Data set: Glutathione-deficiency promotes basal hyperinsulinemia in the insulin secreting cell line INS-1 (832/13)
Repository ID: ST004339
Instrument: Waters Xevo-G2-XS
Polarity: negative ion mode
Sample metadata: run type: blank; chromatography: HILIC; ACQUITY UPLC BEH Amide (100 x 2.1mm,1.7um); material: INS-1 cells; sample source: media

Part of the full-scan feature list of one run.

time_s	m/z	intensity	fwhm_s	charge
262	1062.745	3.8e3	3	-
262	257.967	3.6e3	4	-
262	722.803	3.2e3	3	-
262	1114.707	3.0e3	3	-
262	157.217	3.7e4	3	-
262	716.823	3.6e4	2	1
262	520.867	3.6e4	3	1
262	770.775	3.0e4	4	1
262	926.795	2.8e4	2	1
262	650.876	2.7e4	3	1
262	940.810	2.5e4	2	1
262	1078.726	2.5e4	3	1
262	454.918	2.4e4	3	1
262	814.799	2.2e4	2	1
262	1064.710	2.1e4	3	1
262	59.014	2.0e4	4	-
262	356.942	1.7e4	3	-
262	1024.770	1.7e4	2	1
262	451.309	1.6e4	2	-
262	748.851	1.6e4	2	-
262	636.858	1.6e4	2	-
262	552.896	1.6e4	3	1
262	952.716	1.5e4	4	1
262	886.769	1.4e4	3	1
262	912.780	1.3e4	3	1
262	1038.788	1.3e4	2	1
262	647.135	1.3e4	2	-
262	1176.706	1.3e4	3	1
262	1162.691	1.3e4	3	1
262	128.958	1.2e4	5	-
262	226.936	1.1e4	4	-
262	549.137	1.1e4	2	-
262	734.835	1.0e4	3	-
262	846.825	1.0e4	3	1
262	604.852	1.0e4	3	-
262	437.115	9.8e3	2	-
262	1122.750	9.3e3	2	1
262	440.902	9.1e3	2	-
262	1050.695	9.1e3	4	1
262	1082.719	9.0e3	3	-
262	970.728	8.7e3	3	-
262	1010.761	8.6e3	2	1
262	622.837	8.6e3	3	-
262	832.817	8.2e3	3	-
262	434.945	7.8e3	4	-
262	702.809	7.6e3	3	-
262	538.883	7.5e3	3	-
262	818.792	7.3e3	3	-
262	426.878	7.2e3	4	-
262	1136.768	7.2e3	2	1
262	342.924	6.1e3	3	-
262	916.767	6.0e3	3	-
262	1180.699	5.8e3	2	-
262	408.873	5.8e3	3	-
262	944.808	5.8e3	2	-
262	310.898	5.8e3	5	-
262	335.930	5.6e3	3	-
262	1150.671	5.6e3	4	-
262	1108.736	5.5e3	2	1
262	800.782	5.3e3	3	-
262	930.794	5.3e3	2	-
262	1166.678	5.1e3	3	-
262	1014.736	5.0e3	3	-
262	524.854	4.9e3	4	-
262	1074.762	4.7e3	3	1
262	820.783	4.6e3	3	-
262	918.762	4.6e3	3	-
262	898.765	4.4e3	3	-
262	630.900	4.4e3	3	-
262	704.809	4.2e3	3	-
262	1112.724	4.2e3	3	-
262	1028.769	4.1e3	2	-
262	624.828	4.1e3	3	-
262	1060.743	4.0e3	2	-
262	139.974	4.0e3	3	-
262	428.875	4.0e3	3	-
262	532.924	4.0e3	3	-
262	722.811	4.0e3	2	-
262	976.780	3.8e3	3	-
262	1172.734	3.8e3	3	-
262	902.746	3.7e3	4	-
262	1054.689	3.6e3	4	-
262	1158.716	3.5e3	3	-
262	1036.679	3.5e3	5	-
262	802.788	3.4e3	3	-
262	608.817	3.4e3	4	-
262	1042.782	3.4e3	2	-
262	804.773	3.4e3	3	-
262	706.800	3.4e3	2	-
262	1016.744	3.3e3	3	-
262	900.765	3.1e3	3	-
262	1126.747	3.1e3	3	-
262	1196.677	3.1e3	3	-
262	913.910	3.0e3	3	-
262	1152.664	3.0e3	4	-
262	904.749	2.9e3	3	-
262	998.740	2.9e3	2	-
262	650.870	2.3e4	3	1
262	886.762	1.4e4	4	1
262	984.744	1.1e4	3	1
